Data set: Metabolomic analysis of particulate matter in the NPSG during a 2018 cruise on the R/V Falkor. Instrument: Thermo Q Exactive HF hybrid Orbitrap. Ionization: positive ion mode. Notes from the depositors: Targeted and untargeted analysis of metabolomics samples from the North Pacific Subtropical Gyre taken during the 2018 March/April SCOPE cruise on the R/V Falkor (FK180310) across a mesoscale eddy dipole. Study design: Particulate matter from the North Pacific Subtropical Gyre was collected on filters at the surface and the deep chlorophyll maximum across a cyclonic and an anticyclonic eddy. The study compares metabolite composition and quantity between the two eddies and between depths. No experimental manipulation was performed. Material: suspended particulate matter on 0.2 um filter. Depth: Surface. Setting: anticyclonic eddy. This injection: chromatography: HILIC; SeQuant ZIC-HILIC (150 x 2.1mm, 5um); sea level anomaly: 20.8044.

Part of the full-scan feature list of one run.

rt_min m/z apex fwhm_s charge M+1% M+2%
1.94 192.160 7.5e4 4 - - -
1.94 143.107 7.2e4 27 - - -
1.94 140.107 5.6e4 16 - - -
1.94 281.137 5.6e4 32 - - -
1.94 124.112 4.7e4 7 - - -
1.94 358.222 4.4e4 5 - - -
1.95 101.080 7.7e4 370 - - -
1.95 376.197 5.8e4 19 - - -
1.95 207.102 5.1e4 45 - - -
1.97 147.931 1.9e5 5 - - -
1.97 149.931 1.8e5 5 - - -
1.97 261.132 1.6e5 6 - - -
1.97 279.890 9.4e4 4 - - -
1.97 161.096 8.2e4 432 - - -
1.97 300.181 7.4e4 228 - - -
1.97 106.905 6.8e4 4 - - -
1.97 173.117 6.6e4 20 - - -
1.97 322.222 6.4e4 24 - - -
1.97 358.260 6.3e4 5 - - -
1.97 248.186 5.8e4 9 - - -
1.97 432.259 5.3e4 21 - - -
1.97 243.159 4.9e4 10 - - -
1.98 302.196 2.0e5 121 - - -
1.98 152.107 1.1e5 471 - - -
1.98 323.147 7.0e4 30 - - -
1.98 273.170 5.9e4 7 - - -
1.98 404.228 5.9e4 7 - - -
1.98 127.112 5.8e4 24 - - -
1.98 268.154 5.7e4 22 - - -
1.98 329.196 5.3e4 9 - - -
2.00 136.076 6.3e4 154 - - -
2.00 319.195 5.7e4 7 - - -
2.00 448.291 5.1e4 22 - - -
2.00 335.190 4.8e4 5 - - -
2.01 160.133 2.2e5 5 - - -
2.01 157.083 1.6e5 5 - - -
2.01 110.105 6.3e4 28 - - -
2.01 216.123 6.0e4 46 - - -
2.01 309.131 5.9e4 21 - - -
2.01 398.994 5.7e4 11 - - -
2.01 434.239 5.4e4 4 - - -
2.03 226.144 3.2e5 6 - - -
2.03 212.149 2.6e5 5 - - -
2.03 246.170 2.1e5 396 - - -
2.03 218.139 1.7e5 43 - - -
2.03 117.103 1.6e5 6 - - -
2.03 117.091 1.2e5 153 - - -
2.03 301.126 1.1e5 116 - - -
2.03 169.050 9.1e4 22 - - -
2.03 228.160 8.4e4 86 - - -
2.03 192.102 7.9e4 466 - - -
2.03 229.107 7.5e4 239 - - -
2.03 143.070 6.1e4 13 - - -
2.03 383.205 6.0e4 40 - - -
2.03 256.155 5.4e4 14 - - -
2.03 339.142 5.2e4 8 - - -
2.04 165.091 3.5e5 63 - - -
2.04 198.149 3.2e5 4 - - -
2.04 217.105 2.7e5 5 - - -
2.04 210.160 1.9e5 5 - - -
2.04 216.160 1.8e5 5 - - -
2.04 201.112 1.6e5 399 - - -
2.04 286.128 1.2e5 9 - - -
2.04 241.106 1.1e5 132 - - -
2.04 288.217 1.0e5 24 - - -
2.04 211.096 1.0e5 228 - - -
2.04 313.126 9.2e4 72 - - -
2.04 242.139 9.2e4 461 - - -
2.04 214.144 9.1e4 103 - - -
2.04 225.123 8.2e4 28 - - -
2.04 273.133 7.0e4 151 - - -
2.04 177.091 6.6e4 61 - - -
2.04 126.092 6.2e4 27 - - -
2.04 434.275 6.0e4 22 - - -
2.04 139.086 6.0e4 30 - - -
2.04 240.123 5.7e4 25 - - -
2.04 315.142 5.7e4 46 - - -
2.04 142.086 5.6e4 7 - - -
2.04 83.086 4.4e4 8 - - -
2.06 91.055 3.4e5 418 - - -
2.06 239.139 3.2e5 20 - - -
2.06 285.131 2.1e5 16 - - -
2.06 245.139 2.1e5 6 - - -
2.06 227.175 1.9e5 5 - - -
2.06 187.144 1.2e5 7 - - -
2.06 280.176 1.0e5 43 - - -
2.06 93.041 7.1e4 139 - - -
2.07 181.026 3.2e5 7 - - -
2.07 264.144 1.4e5 21 - - -
2.07 121.065 1.0e5 66 - - -
2.07 227.089 6.9e4 31 - - -
2.07 232.118 5.8e4 9 - - -
2.09 185.081 2.1e5 13 - - -
2.09 155.070 2.0e5 406 - - -
2.09 169.134 1.2e5 451 - - -
2.09 198.053 1.1e5 7 - - -
2.09 228.123 1.0e5 81 - - -
2.09 226.107 8.6e4 12 - - -
2.09 196.097 8.5e4 52 - - -
2.09 178.086 7.2e4 14 - - -
2.09 183.113 7.2e4 30 - - -
2.09 184.133 6.7e4 5 - - -
2.09 119.069 6.2e4 28 - - -
2.09 259.117 5.1e4 13 - - -
2.11 163.033 3.2e5 16 - - -
2.11 212.128 1.8e5 119 - - -
2.11 161.999 1.7e5 6 - - -
2.11 247.167 1.2e5 7 - - -
2.11 181.031 9.9e4 22 - - -
2.11 73.532 9.8e4 35 - - -
2.11 202.108 9.5e4 20 - - -
2.11 227.937 8.3e4 27 - - -
2.11 106.066 7.8e4 82 - - -
2.11 272.149 7.5e4 437 - - -
2.11 162.929 7.2e4 5 - - -
2.11 138.055 6.0e4 35 - - -
2.11 128.107 6.0e4 8 - - -
2.11 102.034 5.7e4 6 - - -
2.11 84.012 5.7e4 19 - - -
2.11 294.155 5.4e4 16 - - -
2.11 130.134 4.7e4 8 - - -
2.11 158.165 4.6e4 7 - - -
2.12 171.065 1.4e5 21 - - -
2.12 214.107 5.3e4 21 - - -
2.14 225.207 9.9e4 56 - - -
2.14 172.097 9.0e4 61 - - -
2.14 220.118 5.0e4 17 - - -
2.14 398.994 4.9e4 8 - - -
2.15 173.078 1.7e5 17 - - -
2.15 231.116 6.6e4 36 - - -
2.15 160.097 6.0e4 158 - - -
2.15 530.815 5.4e4 21 - - -
2.18 71.050 4.7e4 17 - - -
2.20 285.030 4.8e4 9 - - -
2.20 191.029 4.4e4 13 - - -
2.21 358.222 5.2e4 5 - - -
2.23 119.086 2.4e5 136 - - -
2.23 206.139 2.2e5 18 - - -
2.23 156.102 1.5e5 52 - - -
2.23 187.144 5.1e4 6 - - -
2.23 60.065 4.4e4 13 - - -
2.24 89.060 1.9e5 37 - - -
2.24 147.080 1.1e5 38 - - -
2.24 142.086 5.3e4 6 - - -
2.24 330.227 3.8e4 7 - - -
2.26 172.116 5.9e4 37 - - -
2.28 284.149 1.7e5 34 - - -
2.28 140.082 8.5e4 184 - - -
2.28 165.071 7.3e4 32 - - -
2.28 113.071 6.5e4 79 - - -
2.28 137.984 5.8e4 7 - - -
2.28 87.056 5.7e4 20 - - -
2.28 376.197 5.5e4 13 - - -
2.28 162.929 4.9e4 9 - - -
2.28 119.090 4.7e4 7 - - -
2.28 202.922 4.4e4 8 - - -
2.28 84.081 4.4e4 7 - - -
2.28 158.027 4.2e4 7 - - -
2.31 222.149 4.7e4 14 - - -
2.31 96.089 4.7e4 13 - - -
2.34 136.062 7.3e4 16 - - -
2.34 410.275 4.7e4 10 - - -
2.35 135.097 8.4e4 17 - - -
2.37 432.259 5.7e4 34 - - -
2.37 295.190 5.3e4 7 - - -
2.37 298.097 4.6e4 12 - - -
2.37 169.050 4.4e4 4 - - -
2.38 164.107 8.5e4 55 - - -
2.40 332.243 4.6e4 33 - - -
2.40 362.254 4.4e4 12 - - -
2.40 101.071 4.1e4 8 - - -
2.41 260.113 2.7e5 18 - - -
2.41 365.237 5.6e4 24 - - -
2.41 330.227 4.9e4 10 - - -
2.43 464.286 5.6e4 5 - - -
2.43 153.102 5.5e4 7 - - -
2.43 336.326 5.1e4 19 - - -
2.43 143.070 4.8e4 19 - - -
2.43 381.232 4.2e4 6 - - -
2.45 116.119 9.8e4 91 - - -
2.45 268.154 5.0e4 16 - - -
2.45 355.174 4.6e4 7 - - -
2.45 271.190 4.6e4 7 - - -
2.45 84.081 4.2e4 13 - - -
2.45 140.143 4.1e4 11 - - -
2.46 334.944 6.2e4 27 - - -
2.46 285.030 5.4e4 11 - - -
2.46 294.155 4.4e4 16 - - -
2.48 79.022 1.7e5 21 - - -
2.48 89.072 8.0e4 183 - - -
2.48 82.066 5.2e4 41 - - -
2.49 93.070 1.7e5 454 - - -
2.49 314.184 7.4e4 14 - - -
2.49 166.144 5.7e4 109 - - -
2.49 221.117 5.7e4 19 - - -
2.49 319.195 5.7e4 16 - - -
2.49 197.122 5.7e4 18 - - -
2.49 273.170 5.4e4 19 - - -
2.49 464.883 5.4e4 21 - - -
2.49 157.170 4.7e4 27 - - -
2.49 127.112 4.6e4 10 - - -
2.49 385.221 4.3e4 9 - - -
2.49 105.045 4.2e4 6 - - -
2.51 107.086 2.0e5 440 - - -
2.51 135.081 1.2e5 413 - - -
2.51 259.117 6.0e4 26 - - -
2.51 422.239 5.7e4 17 - - -
2.51 288.217 5.2e4 30 - - -
2.51 244.191 4.9e4 14 - - -
2.51 299.185 4.9e4 17 - - -
2.52 112.051 6.3e4 42 - - -
2.52 96.045 5.3e4 23 - - -
2.52 383.205 5.1e4 7 - - -
2.52 161.133 4.4e4 8 - - -
2.54 358.222 4.8e4 31 - - -
2.58 168.096 1.9e5 18 - - -
2.58 191.029 4.8e4 12 - - -
2.60 97.040 1.8e5 19 - - -
2.60 357.968 4.0e4 8 - - -
2.61 147.984 5.4e4 5 - - -
2.61 464.286 4.6e4 7 - - -
2.61 87.056 4.3e4 18 - - -
2.65 243.159 3.9e4 8 - - -
2.66 339.142 5.6e4 44 - - -
2.66 357.152 5.5e4 18 - - -
2.66 167.093 5.4e4 21 - - -
2.66 273.170 4.8e4 9 - - -
2.68 148.097 6.5e4 17 - - -
2.68 152.082 6.1e4 113 - - -
2.68 355.174 5.3e4 7 - - -
2.68 158.118 5.3e4 17 - - -
2.68 247.167 4.9e4 6 - - -
2.68 227.937 4.7e4 9 - - -
2.68 424.254 4.7e4 8 - - -
2.68 167.118 4.5e4 10 - - -
2.68 385.221 4.4e4 6 - - -
2.68 309.168 4.1e4 7 - - -
2.69 131.075 6.8e4 13 - - -
2.69 71.050 4.6e4 18 - - -
2.71 175.039 2.6e5 16 - - -
2.71 424.865 5.0e4 24 - - -
2.72 319.195 4.7e4 12 - - -
2.72 184.920 4.6e4 7 - - -
2.72 339.180 4.5e4 9 - - -
2.72 396.223 4.4e4 8 - - -
2.74 374.254 5.8e4 43 - - -
2.74 357.967 4.6e4 10 - - -
2.75 171.121 5.0e4 27 - - -
2.75 383.205 4.9e4 16 - - -
2.77 143.107 4.8e4 21 - - -
2.78 376.197 5.3e4 16 - - -
2.78 137.107 4.9e4 33 - - -
2.78 127.112 4.8e4 27 - - -
2.78 157.170 4.6e4 24 - - -
2.78 362.254 4.5e4 20 - - -
2.80 110.105 4.6e4 11 - - -
2.81 331.175 5.6e4 29 - - -
2.81 315.143 5.5e4 8 - - -
2.81 140.107 5.4e4 25 - - -
2.81 285.030 4.8e4 11 - - -
2.81 357.152 4.3e4 5 - - -
2.83 125.096 3.1e5 442 - - -
2.83 210.111 1.3e5 35 - - -
2.83 216.123 6.1e4 13 - - -
2.83 363.221 5.3e4 38 - - -
2.83 149.014 5.0e4 49 - - -
2.83 321.211 4.8e4 15 - - -
2.83 268.155 4.7e4 7 - - -
2.83 294.155 4.6e4 16 - - -
2.83 271.190 4.5e4 17 - - -
2.83 142.086 4.2e4 10 - - -
2.84 142.123 1.6e5 44 - - -
2.84 233.186 8.1e4 40 - - -
2.84 184.920 6.5e4 6 - - -
2.84 228.934 6.2e4 27 - - -
2.84 101.071 6.1e4 6 - - -
2.84 126.092 5.3e4 14 - - -
2.84 309.131 4.9e4 13 - - -
2.84 309.168 4.8e4 8 - - -
2.84 359.168 4.2e4 16 - - -
2.87 335.978 5.5e4 29 - - -
2.87 427.231 4.0e4 10 - - -
2.91 73.532 5.0e4 6 - - -
2.92 381.231 4.8e4 22 - - -
2.94 136.062 1.9e5 17 - - -
2.94 124.112 1.3e5 40 - - -
2.94 153.102 7.0e4 104 - - -
2.94 103.956 7.0e4 137 - - -
2.94 240.123 5.0e4 17 - - -
2.94 119.069 5.0e4 16 - - -
2.95 128.071 9.0e4 406 - - -
2.95 228.131 5.5e4 32 - - -
2.95 464.286 5.3e4 16 - - -
2.95 239.089 5.2e4 38 - - -
2.95 87.056 5.2e4 39 - - -
2.95 307.195 5.0e4 15 - - -
2.95 259.118 4.5e4 5 - - -
2.97 117.103 5.2e4 15 - - -
2.97 221.117 4.7e4 11 - - -
2.98 365.237 5.3e4 7 - - -
2.98 411.990 4.1e4 8 - - -
3.01 233.915 2.3e5 48 - - -
3.01 235.913 2.1e5 52 - - -
3.01 334.944 5.5e4 12 - - -
3.03 288.217 5.3e4 15 - - -
3.03 147.984 4.7e4 7 - - -
3.03 357.968 4.7e4 7 - - -
3.04 270.134 1.5e5 33 - - -
3.04 222.149 5.2e4 36 - - -
3.04 106.066 4.9e4 13 - - -
3.04 84.056 4.8e4 11 - - -
3.04 227.937 3.9e4 6 - - -
3.07 93.045 1.2e5 20 - - -
3.07 398.994 6.5e4 51 - - -
3.07 387.200 5.6e4 34 - - -
3.07 329.196 5.5e4 53 - - -
3.07 351.221 4.9e4 10 - - -
3.07 464.286 4.0e4 5 - - -
3.09 122.071 6.3e4 48 - - -
3.09 230.175 5.6e4 19 - - -
3.09 383.400 5.1e4 19 - - -
3.09 149.060 4.9e4 15 - - -
3.09 84.081 4.4e4 5 - - -
3.12 131.107 4.7e4 8 - - -
3.13 273.095 1.0e5 30 - - -
3.13 332.243 5.1e4 18 - - -
3.13 368.228 5.0e4 16 - - -
3.13 161.132 5.0e4 6 - - -
3.13 137.133 4.3e4 6 - - -
3.15 154.077 9.5e4 16 - - -
3.15 96.089 5.0e4 34 - - -
3.16 116.071 2.0e5 27 - - -
3.16 172.087 1.5e5 16 - - -
3.16 140.079 4.2e4 9 - - -
3.20 285.030 4.9e4 12 - - -
3.20 339.142 4.8e4 6 - - -
3.21 98.061 8.4e4 263 - - -
3.21 448.291 5.9e4 28 - - -
3.21 125.079 5.7e4 19 - - -
3.21 315.143 5.6e4 20 - - -
3.21 243.159 5.1e4 9 - - -
3.21 318.155 4.7e4 13 - - -
3.23 172.091 8.7e4 13 - - -
3.23 376.197 5.7e4 29 - - -
3.23 292.139 5.6e4 95 - - -
3.23 127.112 5.6e4 41 - - -
3.23 358.222 5.2e4 25 - - -
3.23 71.050 4.7e4 16 - - -
3.23 317.160 4.3e4 11 - - -
3.23 299.185 4.3e4 6 - - -
3.24 154.080 8.0e4 11 - - -
3.24 83.086 5.6e4 20 - - -
3.24 265.143 4.4e4 9 - - -
3.26 214.065 2.5e5 22 - - -
3.26 355.174 5.6e4 81 - - -
3.26 118.123 5.2e4 29 - - -
3.26 289.165 4.6e4 18 - - -
3.27 112.051 1.0e5 21 - - -
3.27 207.102 6.2e4 71 - - -
3.27 336.326 5.7e4 10 - - -
3.27 231.116 5.5e4 12 - - -
3.27 173.117 5.5e4 7 - - -
3.27 216.123 5.3e4 28 - - -
3.27 294.155 5.3e4 32 - - -
3.27 143.107 4.6e4 18 - - -
3.29 83.050 6.3e4 52 - - -
3.29 247.167 5.4e4 26 - - -
3.29 268.155 5.1e4 13 - - -
3.30 183.113 5.4e4 34 - - -
3.30 126.092 4.9e4 24 - - -
3.30 309.131 4.1e4 8 - - -
3.32 232.118 4.3e4 17 - - -
3.33 383.205 5.8e4 25 - - -
3.33 167.118 5.0e4 21 - - -
3.35 161.005 8.6e4 13 - - -
3.35 194.067 8.0e4 12 - - -
3.35 273.170 6.2e4 21 - - -
3.35 374.254 5.5e4 30 - - -
3.35 221.117 5.1e4 14 - - -
3.38 122.071 5.6e4 34 - - -
3.38 164.107 4.7e4 13 - - -
3.38 244.191 4.6e4 12 - - -
3.40 150.085 9.3e4 22 - - -
3.40 434.275 7.2e4 122 - - -
3.40 222.149 6.0e4 96 - - -
3.40 398.873 6.0e4 7 - - -
3.40 332.243 5.9e4 17 - - -
3.40 288.217 5.5e4 24 - - -
3.40 235.132 5.0e4 8 - - -
3.40 209.102 5.0e4 13 - - -
3.40 307.195 4.9e4 18 - - -
3.40 339.180 4.9e4 11 - - -
3.40 406.280 4.6e4 5 - - -
3.41 196.091 7.4e4 17 - - -
3.41 335.978 4.6e4 13 - - -
3.44 84.081 3.8e4 7 - - -
3.46 164.101 9.4e4 22 - - -
3.46 247.167 5.2e4 22 - - -
3.46 117.103 4.2e4 5 - - -
3.47 181.127 3.0e5 17 - - -
